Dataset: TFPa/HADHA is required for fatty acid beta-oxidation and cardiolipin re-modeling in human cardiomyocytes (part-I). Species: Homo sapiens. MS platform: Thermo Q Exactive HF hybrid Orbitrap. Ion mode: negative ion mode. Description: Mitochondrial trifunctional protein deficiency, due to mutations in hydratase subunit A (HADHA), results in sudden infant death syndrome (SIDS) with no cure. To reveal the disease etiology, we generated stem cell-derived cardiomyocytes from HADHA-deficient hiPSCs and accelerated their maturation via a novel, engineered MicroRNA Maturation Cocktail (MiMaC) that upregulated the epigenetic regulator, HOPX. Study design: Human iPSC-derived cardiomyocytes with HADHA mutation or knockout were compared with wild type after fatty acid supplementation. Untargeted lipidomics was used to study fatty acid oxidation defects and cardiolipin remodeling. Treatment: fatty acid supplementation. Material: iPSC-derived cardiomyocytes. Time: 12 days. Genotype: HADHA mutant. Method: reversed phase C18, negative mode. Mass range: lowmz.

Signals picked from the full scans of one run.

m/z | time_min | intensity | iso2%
959.6207 | 4.32 | 1.7e5 | -
111.0187 | 4.32 | 1.3e5 | -
212.0519 | 4.32 | 1.4e5 | -
747.5669 | 4.33 | 6.0e5 | 15
733.5518 | 4.33 | 2.5e5 | -
967.5545 | 4.33 | 1.7e5 | -
198.0587 | 4.33 | 1.5e5 | -
212.1001 | 4.33 | 1.4e5 | -
208.3529 | 4.34 | 1.5e5 | -
118.0398 | 4.35 | 4.1e5 | -
114.9350 | 4.35 | 2.2e5 | -
779.5931 | 4.35 | 1.4e5 | -
909.5514 | 4.36 | 5.9e5 | -
888.5632 | 4.36 | 3.6e5 | -
208.3501 | 4.36 | 1.3e5 | -
146.0236 | 4.36 | 1.2e5 | -
215.8995 | 4.36 | 1.3e5 | -
212.1283 | 4.37 | 6.1e5 | -
799.5509 | 4.38 | 7.0e5 | -
888.5731 | 4.38 | 4.1e5 | -
212.0591 | 4.39 | 4.0e5 | -
823.5508 | 4.39 | 3.6e5 | -
832.5127 | 4.39 | 1.9e5 | -
710.4773 | 4.39 | 1.7e5 | -
118.0034 | 4.39 | 1.5e5 | -
824.5469 | 4.40 | 9.0e5 | 14
391.3581 | 4.40 | 2.3e5 | -
101.2859 | 4.40 | 2.2e5 | -
465.3257 | 4.40 | 1.5e5 | -
658.4002 | 4.40 | 1.2e5 | -
101.3974 | 4.40 | 1.2e5 | -
935.4601 | 4.41 | 2.1e5 | -
211.2276 | 4.41 | 2.0e5 | -
212.9270 | 4.41 | 1.6e5 | -
734.4989 | 4.42 | 9.0e5 | -
917.5386 | 4.42 | 1.8e5 | -
856.5126 | 4.42 | 1.5e5 | -
451.3102 | 4.42 | 1.4e5 | -
420.3231 | 4.42 | 1.2e5 | -
119.0238 | 4.42 | 2.5e5 | -
